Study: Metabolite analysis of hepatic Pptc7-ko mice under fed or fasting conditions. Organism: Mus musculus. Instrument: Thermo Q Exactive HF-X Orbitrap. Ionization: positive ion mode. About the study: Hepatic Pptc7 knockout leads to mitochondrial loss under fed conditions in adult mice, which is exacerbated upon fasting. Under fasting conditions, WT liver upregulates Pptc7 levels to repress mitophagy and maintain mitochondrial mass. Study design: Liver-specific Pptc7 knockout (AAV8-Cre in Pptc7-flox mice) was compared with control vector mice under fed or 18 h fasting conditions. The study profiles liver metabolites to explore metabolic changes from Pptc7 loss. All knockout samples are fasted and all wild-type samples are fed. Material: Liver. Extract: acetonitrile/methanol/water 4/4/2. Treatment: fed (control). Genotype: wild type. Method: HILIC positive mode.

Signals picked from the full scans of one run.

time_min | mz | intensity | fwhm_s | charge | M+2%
16.20 | 221.149 | 3.2e5 | 9 | 1 | -
16.20 | 204.134 | 3.0e5 | 9 | 1 | -
16.22 | 189.135 | 2.7e6 | 15 | - | -
16.48 | 309.165 | 2.9e5 | 14 | - | -
16.58 | 139.058 | 2.8e5 | 21 | - | -
16.65 | 272.172 | 5.6e5 | 10 | 1 | -
16.76 | 175.119 | 5.7e5 | 10 | - | -
16.81 | 144.982 | 8.1e5 | 383 | - | -
16.81 | 146.980 | 3.8e5 | 383 | - | -
16.85 | 134.118 | 2.8e5 | 18 | - | -
17.23 | 129.102 | 2.8e5 | 211 | - | -
17.31 | 84.081 | 2.9e6 | 9 | 1 | 1
17.31 | 129.102 | 4.8e5 | 16 | 1 | -
17.31 | 101.071 | 3.6e5 | 104 | - | -
17.33 | 70.066 | 2.3e6 | 10 | 1 | -
17.33 | 99.092 | 8.8e5 | 10 | 1 | -
17.33 | 134.118 | 2.6e5 | 161 | - | -
17.34 | 102.092 | 1.1e6 | 10 | 1 | -
17.35 | 134.094 | 2.7e5 | 10 | - | -
17.36 | 85.077 | 5.7e5 | 11 | 1 | -
17.44 | 126.022 | 5.3e5 | 70 | - | -
17.60 | 120.011 | 2.7e5 | 89 | - | -
17.67 | 104.107 | 6.6e5 | 37 | - | -
17.78 | 164.074 | 2.3e6 | 19 | 1 | 5
17.78 | 102.055 | 1.1e6 | 21 | 1 | -
17.88 | 120.011 | 2.9e5 | 54 | - | -
17.95 | 147.113 | 2.0e6 | 13 | 1 | -
18.03 | 113.108 | 2.8e5 | 324 | - | -
18.07 | 130.086 | 1.5e6 | 12 | 1 | -
18.07 | 84.081 | 6.3e5 | 12 | 1 | -
18.08 | 98.097 | 4.6e5 | 11 | 1 | -
18.08 | 116.107 | 3.4e5 | 36 | 1 | -
18.08 | 113.108 | 3.4e5 | 94 | - | -
18.59 | 139.058 | 3.7e5 | 131 | - | -
18.60 | 104.107 | 7.8e5 | 41 | - | -
18.61 | 74.097 | 1.8e6 | 526 | - | -
18.66 | 247.178 | 5.3e5 | 11 | - | -
18.68 | 123.594 | 8.8e5 | 11 | - | -
18.69 | 268.163 | 3.0e5 | 11 | 1 | -
18.75 | 165.051 | 1.4e6 | 325 | - | -
18.92 | 205.155 | 3.5e5 | 21 | - | -
19.33 | 357.249 | 1.4e6 | 25 | 1 | -
19.33 | 120.011 | 3.0e5 | 165 | - | -
19.39 | 179.128 | 1.1e6 | 26 | 1 | -
19.40 | 123.941 | 2.9e5 | 253 | - | -
19.41 | 72.081 | 4.6e5 | 188 | 1 | -
19.43 | 140.068 | 2.5e6 | 6 | 1 | -
19.43 | 144.102 | 1.5e6 | 12 | 1 | -
19.43 | 136.048 | 8.2e5 | 6 | - | -
19.43 | 204.123 | 6.5e5 | 6 | 1 | -
19.43 | 126.022 | 6.5e5 | 8 | - | -
19.43 | 86.097 | 3.9e5 | 136 | - | -
19.43 | 169.986 | 3.3e5 | 23 | - | -
19.43 | 148.004 | 2.8e5 | 7 | - | -
19.61 | 156.042 | 7.5e5 | 34 | - | -
19.79 | 202.969 | 6.4e5 | 99 | - | -
19.79 | 216.035 | 4.4e5 | 228 | - | -
19.95 | 139.061 | 2.7e5 | 368 | - | -
20.02 | 175.144 | 9.1e5 | 22 | 1 | -
20.02 | 139.058 | 4.0e5 | 137 | - | -
20.02 | 212.020 | 2.6e5 | 374 | - | -
20.15 | 120.966 | 4.5e5 | 143 | - | -
20.15 | 369.249 | 3.4e5 | 28 | - | -
20.15 | 140.055 | 2.7e5 | 358 | - | -
20.33 | 284.972 | 5.1e5 | 93 | 1 | -
20.33 | 126.055 | 2.7e5 | 180 | - | -
20.48 | 120.048 | 2.3e6 | 441 | - | -
20.57 | 130.086 | 3.5e5 | 33 | 1 | -
20.68 | 104.107 | 1.8e6 | 50 | 1 | -
20.68 | 90.092 | 6.9e5 | 515 | 1 | -
20.77 | 352.909 | 7.8e5 | 69 | 1 | 13
20.77 | 508.864 | 3.5e5 | 75 | 1 | -
20.78 | 96.045 | 4.4e5 | 452 | - | -
20.79 | 268.104 | 3.3e5 | 15 | 1 | -
20.79 | 126.055 | 2.9e5 | 57 | 1 | -
20.80 | 274.932 | 7.9e5 | 66 | - | -
20.80 | 430.886 | 6.3e5 | 133 | - | -
20.83 | 310.235 | 4.0e5 | 241 | 1 | -
20.86 | 149.023 | 2.6e5 | 160 | - | -
20.89 | 301.141 | 6.5e5 | 159 | - | -
21.07 | 413.266 | 3.1e5 | 13 | 1 | -
21.08 | 298.187 | 6.0e5 | 30 | 1 | -
21.13 | 173.078 | 4.4e5 | 431 | - | -
21.14 | 316.321 | 5.1e5 | 12 | - | -
21.14 | 139.058 | 2.9e5 | 8 | - | -
21.17 | 130.159 | 4.1e5 | 22 | - | -
21.20 | 288.290 | 1.3e6 | 15 | 1 | -
21.21 | 330.337 | 2.6e5 | 13 | 1 | -
21.22 | 274.274 | 1.3e6 | 16 | 1 | -
21.22 | 256.300 | 6.4e5 | 10 | 1 | -
21.22 | 302.305 | 5.0e5 | 13 | 1 | -
21.22 | 258.279 | 3.8e5 | 14 | 1 | -
21.23 | 708.512 | 3.3e6 | 17 | 1 | 12
21.23 | 332.331 | 1.8e6 | 13 | 1 | 4
21.23 | 726.462 | 8.8e5 | 16 | 1 | 14
21.23 | 722.510 | 7.7e5 | 17 | 1 | -
21.23 | 244.264 | 5.8e5 | 13 | 1 | -
21.23 | 106.087 | 4.2e5 | 60 | - | -
21.24 | 128.954 | 4.0e5 | 38 | - | -
21.24 | 120.081 | 3.7e5 | 17 | 1 | -
21.25 | 680.480 | 3.2e6 | 14 | 1 | 11
21.25 | 701.410 | 9.7e5 | 19 | 1 | 16
21.25 | 230.248 | 8.0e5 | 20 | 1 | -
21.25 | 750.522 | 5.5e5 | 15 | 1 | 16
21.25 | 313.285 | 3.0e5 | 14 | - | -
21.26 | 721.507 | 1.5e6 | 17 | - | -
21.26 | 130.159 | 4.8e5 | 5 | - | -
21.26 | 607.391 | 2.8e5 | 18 | 1 | -
21.43 | 512.504 | 4.0e5 | 16 | 1 | 7
21.55 | 120.081 | 3.9e5 | 87 | - | -
21.56 | 540.535 | 3.4e5 | 23 | - | -
21.62 | 130.159 | 6.5e5 | 47 | - | -
21.92 | 79.990 | 5.4e5 | 16 | - | -
21.98 | 146.019 | 3.1e6 | 79 | - | -
21.98 | 140.068 | 1.2e6 | 19 | - | -
21.98 | 156.042 | 4.0e5 | 22 | - | -
21.99 | 268.998 | 2.6e6 | 21 | 1 | -
21.99 | 332.331 | 1.7e6 | 17 | 1 | 5
21.99 | 256.300 | 5.9e5 | 17 | 1 | -
21.99 | 271.973 | 3.5e5 | 24 | - | -
21.99 | 366.975 | 3.2e5 | 15 | - | -
22.01 | 393.286 | 1.3e6 | 15 | - | -
22.01 | 460.269 | 9.2e5 | 19 | - | -
22.01 | 758.569 | 4.4e5 | 13 | 1 | -
22.01 | 682.487 | 4.4e5 | 66 | - | -
22.01 | 473.265 | 3.3e5 | 15 | - | -
22.01 | 433.004 | 3.1e5 | 18 | - | -
22.01 | 279.093 | 2.9e5 | 68 | - | -
22.02 | 708.511 | 1.6e6 | 19 | - | -
22.02 | 136.048 | 1.1e6 | 23 | - | -
22.02 | 607.391 | 6.0e5 | 66 | 1 | 12
22.02 | 351.001 | 5.8e5 | 21 | - | -
22.02 | 377.263 | 5.0e5 | 15 | 1 | -
22.02 | 454.171 | 2.8e5 | 53 | - | -
22.03 | 104.107 | 2.5e6 | 69 | - | -
22.03 | 284.972 | 1.2e6 | 19 | - | -
22.03 | 767.438 | 3.1e5 | 19 | - | -
22.04 | 461.272 | 2.7e5 | 19 | - | -
22.06 | 701.409 | 2.6e6 | 54 | - | -
22.06 | 376.259 | 2.1e6 | 15 | - | -
22.06 | 681.484 | 1.8e6 | 66 | - | -
22.06 | 202.969 | 1.1e6 | 23 | - | -
22.06 | 453.167 | 1.0e6 | 65 | - | -
22.06 | 709.515 | 7.7e5 | 17 | 1 | -
22.06 | 218.943 | 4.3e5 | 17 | - | -
22.06 | 300.946 | 3.2e5 | 16 | - | -
22.06 | 394.289 | 3.0e5 | 15 | - | -
22.08 | 136.940 | 5.3e5 | 12 | - | -
22.08 | 250.903 | 2.6e5 | 12 | - | -
22.11 | 512.504 | 3.5e5 | 65 | - | -
22.12 | 102.034 | 2.8e5 | 8 | - | -
22.14 | 120.966 | 9.7e5 | 22 | - | -
22.14 | 152.022 | 2.9e5 | 65 | - | -
22.15 | 702.413 | 1.2e6 | 54 | 1 | -
22.15 | 726.462 | 9.4e5 | 65 | - | -
22.19 | 128.107 | 3.4e5 | 44 | - | -
22.21 | 120.966 | 8.4e5 | 7 | - | -
22.21 | 81.988 | 3.2e5 | 53 | - | -
22.22 | 79.990 | 3.0e6 | 53 | - | -
22.24 | 189.970 | 4.6e5 | 63 | - | -
22.24 | 216.066 | 4.5e5 | 42 | - | -
22.25 | 122.097 | 5.1e5 | 13 | - | -
22.26 | 119.086 | 3.7e5 | 64 | - | -
22.27 | 118.087 | 2.4e6 | 65 | - | -
22.27 | 126.022 | 1.5e6 | 43 | - | -
22.27 | 212.095 | 4.1e5 | 57 | - | -
22.27 | 207.124 | 3.8e5 | 57 | - | -
22.28 | 398.241 | 1.5e6 | 64 | 1 | -
22.28 | 727.466 | 4.5e5 | 65 | - | -
22.28 | 169.986 | 3.7e5 | 42 | - | -
22.28 | 185.960 | 3.1e5 | 25 | - | -
22.28 | 338.342 | 2.6e5 | 55 | - | -
22.32 | 132.077 | 3.1e5 | 35 | - | -
22.32 | 167.048 | 2.7e5 | 54 | - | -
22.34 | 288.253 | 3.0e6 | 55 | - | -
22.37 | 414.215 | 5.0e5 | 64 | - | -
22.39 | 136.048 | 1.1e6 | 16 | - | -
22.39 | 289.257 | 5.9e5 | 55 | - | -
22.39 | 137.065 | 3.5e5 | 53 | - | -
22.40 | 111.092 | 7.1e5 | 124 | - | -
22.40 | 139.131 | 2.7e5 | 57 | - | -
22.49 | 120.966 | 7.9e5 | 13 | - | -
22.50 | 143.082 | 4.2e5 | 68 | - | -
22.52 | 138.128 | 2.6e6 | 59 | - | -
22.52 | 432.238 | 9.4e5 | 61 | 1 | -
22.52 | 90.056 | 3.6e5 | 57 | - | -
22.52 | 158.096 | 2.8e5 | 52 | - | -
22.53 | 415.211 | 2.6e6 | 61 | 1 | 5
22.53 | 437.193 | 1.5e6 | 66 | 1 | 5
22.58 | 230.140 | 4.6e5 | 55 | - | -
22.59 | 224.892 | 4.1e5 | 54 | - | -
22.59 | 526.431 | 3.6e5 | 47 | 1 | -
22.60 | 482.405 | 4.1e5 | 64 | - | -
22.61 | 132.102 | 3.1e5 | 55 | - | -
22.68 | 776.512 | 1.4e6 | 46 | 1 | -
22.68 | 438.379 | 3.7e5 | 47 | - | -
22.70 | 90.092 | 6.2e5 | 42 | - | -
22.72 | 147.076 | 6.1e5 | 50 | - | -
22.74 | 136.048 | 1.1e6 | 15 | - | -
22.74 | 798.508 | 7.8e5 | 46 | 1 | -
22.74 | 270.243 | 6.0e5 | 46 | - | -
22.74 | 122.097 | 6.0e5 | 42 | - | -
22.74 | 194.085 | 5.0e5 | 72 | - | -
22.74 | 272.258 | 3.3e5 | 59 | - | -
22.74 | 695.499 | 2.9e5 | 40 | - | -
22.74 | 104.071 | 2.9e5 | 63 | - | -
22.79 | 164.967 | 4.5e5 | 53 | - | -
22.83 | 120.966 | 1.0e6 | 24 | - | -
22.84 | 136.048 | 1.2e6 | 7 | - | -
22.84 | 222.055 | 2.6e5 | 33 | - | -
22.85 | 165.051 | 5.9e5 | 33 | - | -
22.86 | 192.944 | 1.5e6 | 35 | - | -
22.86 | 118.123 | 2.8e5 | 98 | - | -
22.88 | 205.944 | 4.0e5 | 58 | - | -
22.88 | 394.847 | 3.3e5 | 53 | - | -
22.90 | 721.507 | 1.9e6 | 47 | 1 | 14
22.90 | 277.922 | 1.3e6 | 17 | - | -
22.90 | 293.896 | 1.0e6 | 40 | - | -
22.90 | 362.899 | 9.4e5 | 13 | - | -
22.90 | 378.873 | 6.6e5 | 22 | - | -
22.90 | 233.971 | 5.8e5 | 31 | - | -
22.90 | 309.870 | 4.5e5 | 53 | - | -
22.90 | 447.877 | 4.5e5 | 13 | - | -
22.90 | 570.458 | 3.0e5 | 46 | - | -
22.90 | 770.413 | 2.7e5 | 54 | 1 | -
22.92 | 463.851 | 3.8e5 | 14 | - | -
22.95 | 199.999 | 8.6e5 | 15 | 1 | -
22.96 | 144.982 | 2.6e6 | 48 | - | -
22.96 | 123.941 | 2.2e6 | 54 | - | -
22.96 | 139.915 | 1.6e6 | 52 | - | -
22.96 | 86.097 | 1.5e6 | 65 | - | -
22.96 | 136.048 | 1.2e6 | 5 | - | -
22.96 | 146.980 | 1.2e6 | 48 | - | -
22.96 | 208.918 | 9.8e5 | 57 | - | -
22.96 | 120.966 | 9.3e5 | 4 | - | -
22.96 | 136.940 | 7.4e5 | 33 | - | -
22.96 | 694.496 | 5.4e5 | 47 | - | -
22.96 | 190.020 | 4.5e5 | 57 | - | -
22.96 | 750.522 | 4.0e5 | 47 | - | -
22.96 | 199.001 | 3.7e5 | 18 | - | -
22.97 | 181.028 | 8.9e5 | 41 | - | -
22.97 | 141.913 | 2.6e5 | 52 | - | -
23.01 | 97.077 | 3.2e6 | 3 | - | -
23.01 | 112.087 | 1.6e6 | 6 | - | -
23.01 | 151.098 | 1.4e6 | 24 | - | -
23.01 | 115.087 | 9.8e5 | 48 | - | -
23.01 | 76.040 | 7.8e5 | 3 | - | -
23.01 | 87.056 | 4.7e5 | 16 | - | -
23.01 | 128.082 | 3.6e5 | 4 | - | -
23.02 | 197.103 | 9.0e5 | 5 | 1 | -
23.02 | 115.051 | 7.7e5 | 14 | - | -
23.02 | 194.116 | 5.6e5 | 5 | - | -
23.03 | 96.056 | 3.3e6 | 7 | 1 | -
23.03 | 121.064 | 3.0e6 | 13 | - | -
23.03 | 152.082 | 1.2e6 | 9 | - | -
23.03 | 160.074 | 7.2e5 | 10 | - | -
23.03 | 141.066 | 6.6e5 | 7 | - | -
23.03 | 139.098 | 6.2e5 | 8 | - | -
23.03 | 127.087 | 5.6e5 | 9 | - | -
23.03 | 97.053 | 4.8e5 | 5 | - | -
23.03 | 84.058 | 2.6e5 | 5 | - | -
23.04 | 148.087 | 2.4e6 | 9 | - | -
23.04 | 71.061 | 1.6e6 | 8 | - | -
23.04 | 109.076 | 1.4e6 | 9 | 1 | -
23.04 | 154.097 | 7.8e5 | 21 | - | -
23.04 | 133.063 | 6.3e5 | 3 | - | -
23.04 | 177.113 | 6.0e5 | 7 | - | -
23.04 | 147.066 | 5.0e5 | 15 | - | -
23.04 | 188.093 | 4.0e5 | 7 | - | -
23.04 | 177.077 | 3.5e5 | 10 | - | -
23.04 | 116.071 | 3.5e5 | 69 | - | -
23.05 | 137.082 | 3.0e6 | 13 | 1 | 7
23.05 | 166.097 | 2.2e6 | 4 | 1 | -
23.05 | 111.079 | 2.0e6 | 4 | - | -
23.05 | 74.061 | 1.5e6 | 13 | - | -
23.05 | 175.098 | 1.3e6 | 10 | - | -
23.05 | 200.093 | 1.2e6 | 8 | 1 | -
23.05 | 80.050 | 8.3e5 | 13 | - | -
23.05 | 239.114 | 4.2e5 | 7 | - | -
23.05 | 178.085 | 3.4e5 | 6 | - | -
23.05 | 126.094 | 2.7e5 | 3 | - | -
23.06 | 125.082 | 2.1e6 | 10 | - | -
23.06 | 105.045 | 1.8e6 | 4 | - | -
23.06 | 82.053 | 1.2e6 | 4 | - | -
23.06 | 189.113 | 1.2e6 | 10 | 1 | -
23.06 | 72.045 | 1.1e6 | 11 | - | -
23.06 | 159.067 | 7.3e5 | 13 | - | -
23.07 | 243.135 | 9.8e5 | 10 | 1 | -
23.07 | 191.093 | 4.4e5 | 11 | - | -
23.07 | 124.063 | 4.4e5 | 5 | - | -
23.07 | 196.119 | 3.9e5 | 10 | - | -
23.08 | 99.069 | 1.1e6 | 7 | - | -
23.08 | 279.159 | 8.6e5 | 16 | - | -
23.08 | 97.072 | 3.3e5 | 10 | - | -
23.09 | 97.064 | 2.2e6 | 19 | - | -
23.09 | 165.113 | 7.7e5 | 57 | - | -
23.09 | 82.042 | 6.5e5 | 11 | - | -
23.09 | 102.055 | 4.2e5 | 16 | - | -
23.09 | 81.092 | 4.0e5 | 8 | - | -
23.09 | 165.090 | 3.5e5 | 8 | - | -
23.09 | 193.108 | 3.5e5 | 13 | - | -
23.10 | 105.045 | 1.8e6 | 7 | - | -
23.10 | 174.090 | 1.8e6 | 12 | 1 | -
23.10 | 133.063 | 1.1e6 | 11 | - | -
23.10 | 144.066 | 1.1e6 | 20 | - | -
23.10 | 126.066 | 1.0e6 | 17 | - | -
23.10 | 79.042 | 7.2e5 | 10 | - | -
23.10 | 220.119 | 7.2e5 | 10 | - | -
23.10 | 268.104 | 5.4e5 | 16 | - | -
23.10 | 262.130 | 5.1e5 | 10 | - | -
23.10 | 173.082 | 5.0e5 | 15 | - | -
23.10 | 391.284 | 4.5e5 | 17 | - | -
23.10 | 126.094 | 3.8e5 | 3 | - | -
23.10 | 106.053 | 3.2e5 | 7 | - | -
23.10 | 166.085 | 2.7e5 | 11 | - | -
23.11 | 98.048 | 3.3e6 | 5 | - | -
23.11 | 84.056 | 2.7e6 | 15 | - | -
23.11 | 111.056 | 5.7e5 | 18 | - | -
23.12 | 129.066 | 1.1e6 | 35 | - | -
23.14 | 183.088 | 4.4e5 | 15 | - | -
23.14 | 113.035 | 3.1e5 | 19 | - | -
23.14 | 139.050 | 3.1e5 | 11 | - | -
23.15 | 108.064 | 1.0e6 | 16 | - | -
23.15 | 86.061 | 5.0e5 | 23 | - | -
23.16 | 112.051 | 2.4e6 | 12 | 1 | -
23.16 | 69.045 | 6.2e5 | 18 | - | -
23.16 | 124.014 | 5.0e5 | 13 | - | -
23.16 | 121.076 | 2.9e5 | 15 | - | -
23.17 | 111.067 | 9.0e5 | 13 | - | -
23.18 | 100.064 | 3.1e6 | 14 | - | -
23.18 | 126.094 | 6.7e5 | 5 | - | -
23.18 | 114.092 | 4.3e5 | 29 | - | -
23.18 | 83.024 | 2.9e5 | 8 | - | -
23.18 | 135.067 | 2.6e5 | 11 | - | -
23.19 | 190.109 | 1.1e6 | 16 | - | -
23.20 | 138.103 | 1.6e6 | 19 | - | -
23.20 | 153.127 | 5.7e5 | 31 | - | -
23.21 | 147.079 | 2.5e6 | 14 | 1 | -
23.21 | 100.040 | 1.5e6 | 11 | - | -
23.21 | 180.096 | 1.0e6 | 18 | - | -
23.22 | 112.063 | 3.1e6 | 16 | - | -
23.22 | 111.079 | 2.8e6 | 13 | - | -
23.22 | 134.071 | 1.4e6 | 40 | - | -
23.22 | 181.108 | 9.1e5 | 18 | - | -
23.23 | 108.069 | 2.5e6 | 24 | - | -
23.23 | 81.093 | 3.4e5 | 13 | - | -
23.23 | 137.059 | 2.6e5 | 7 | - | -
23.24 | 95.061 | 1.9e6 | 6 | - | -
23.24 | 130.050 | 1.7e6 | 66 | - | -
23.24 | 138.066 | 1.6e6 | 29 | - | -
23.24 | 176.093 | 4.3e5 | 17 | - | -
23.25 | 99.079 | 2.5e6 | 3 | - | -
23.25 | 109.064 | 3.7e5 | 26 | - | -
23.25 | 121.101 | 2.9e5 | 3 | - | -
23.25 | 127.050 | 2.6e5 | 6 | - | -
23.27 | 100.064 | 2.9e6 | 3 | - | -
23.27 | 126.094 | 1.3e6 | 15 | - | -
23.28 | 138.098 | 9.6e5 | 26 | - | -
23.28 | 124.113 | 6.8e5 | 20 | - | -
23.29 | 124.426 | 9.4e5 | 3 | - | -
23.29 | 123.749 | 9.0e5 | 6 | - | -
23.29 | 123.415 | 4.7e5 | 4 | - | -
23.30 | 165.077 | 1.8e6 | 17 | - | -
23.31 | 83.025 | 5.6e5 | 15 | - | -
23.32 | 68.033 | 3.2e5 | 12 | - | -
23.33 | 156.077 | 3.0e6 | 19 | 1 | -
23.33 | 140.077 | 6.4e5 | 23 | - | -
23.35 | 72.069 | 2.1e6 | 4 | - | -
23.35 | 220.119 | 2.7e5 | 3 | - | -
23.36 | 124.000 | 1.1e6 | 4 | - | -
23.36 | 106.040 | 7.5e5 | 17 | - | -
23.36 | 150.102 | 5.8e5 | 30 | - | -
23.36 | 68.037 | 3.3e5 | 18 | - | -
23.37 | 123.168 | 2.8e6 | 2 | - | -
23.37 | 122.990 | 2.1e6 | 3 | - | -
23.37 | 124.062 | 6.4e5 | 15 | - | -
23.37 | 124.795 | 4.2e5 | 5 | - | -
23.37 | 162.090 | 1.0e6 | 24 | - | -
23.38 | 123.104 | 3.9e5 | 16 | - | -
23.39 | 100.040 | 2.7e6 | 15 | - | -
23.40 | 92.037 | 2.0e6 | 19 | - | -
23.40 | 84.056 | 1.7e6 | 15 | - | -
23.40 | 150.066 | 8.4e5 | 15 | - | -
23.40 | 152.046 | 7.9e5 | 4 | - | -
23.40 | 122.048 | 5.8e5 | 29 | - | -
23.40 | 221.103 | 5.7e5 | 15 | - | -
23.40 | 152.106 | 5.1e5 | 3 | - | -
23.40 | 219.135 | 4.6e5 | 2 | - | -
23.40 | 109.040 | 2.6e5 | 28 | - | -
23.43 | 122.990 | 2.5e6 | 3 | - | -
23.43 | 82.005 | 6.8e5 | 3 | - | -
23.43 | 140.071 | 2.6e5 | 8 | - | -
23.44 | 97.077 | 1.2e6 | 3 | - | -
23.44 | 111.092 | 3.5e5 | 5 | - | -
23.45 | 83.061 | 3.3e6 | 11 | - | -
23.45 | 93.045 | 2.8e6 | 26 | - | -
23.45 | 108.056 | 1.5e6 | 37 | - | -
23.45 | 148.087 | 1.4e6 | 4 | - | -
23.45 | 105.045 | 1.2e6 | 2 | - | -
23.45 | 148.074 | 3.4e5 | 24 | - | -
